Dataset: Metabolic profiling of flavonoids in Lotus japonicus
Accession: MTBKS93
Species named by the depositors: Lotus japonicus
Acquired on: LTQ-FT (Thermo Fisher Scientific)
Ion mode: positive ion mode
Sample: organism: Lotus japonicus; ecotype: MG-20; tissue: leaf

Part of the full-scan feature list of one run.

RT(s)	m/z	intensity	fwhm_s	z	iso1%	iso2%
2951	986.4102	1.5e4	15	-	-	-
2951	1185.5481	1.2e4	26	-	-	-
2951	367.2345	7.2e3	215	3	56	-
2951	538.1825	6.3e3	30	-	-	-
2951	203.0947	5.2e3	67	-	-	-
2951	270.1417	5.1e3	82	-	-	-
2951	367.5647	5.0e3	149	-	-	-
2955	559.3628	1.3e4	358	-	-	-
2955	375.2308	6.4e3	149	-	-	-
2959	1185.6270	2.3e4	30	-	-	-
2959	539.1960	1.6e4	26	-	-	-
2959	381.0358	8.4e3	45	-	-	-
2959	405.7058	4.6e3	56	-	-	-
2963	540.9475	2.1e4	63	-	-	-
2963	224.1857	1.0e4	56	-	-	-
2963	250.2094	9.8e3	52	-	-	-
2963	609.2592	8.1e3	41	-	-	-
2963	551.3364	6.3e3	523	-	-	-
2963	1123.5389	5.9e3	93	-	-	-
2966	1340.2277	1.7e4	19	-	-	-
2966	1284.1746	1.2e4	26	-	-	-
2966	1121.7329	1.1e4	60	-	-	-
2966	1123.8040	5.5e3	67	-	-	-
2966	570.3134	3.4e3	26	-	-	-
2970	294.2639	1.7e4	37	-	-	-
2970	563.3456	8.6e3	82	-	-	-
2974	811.3965	1.6e4	41	-	-	-
2974	1045.5228	1.6e4	11	-	-	-
2974	1102.6298	1.1e4	52	-	-	-
2974	235.1776	9.7e3	18	-	-	-
2974	367.2299	8.6e3	48	-	-	-
2974	1123.5222	7.3e3	108	-	-	-
2974	1123.5665	6.5e3	63	-	-	-
2977	649.2874	9.1e3	18	-	-	-
2977	229.1411	8.8e3	45	-	-	-
2977	1123.8182	5.3e3	22	-	-	-
2981	364.1202	1.4e4	22	-	-	-
2981	280.9217	1.1e4	75	-	-	-
2981	305.1441	8.6e3	44	-	-	-
2985	1031.5077	1.7e4	15	-	-	-
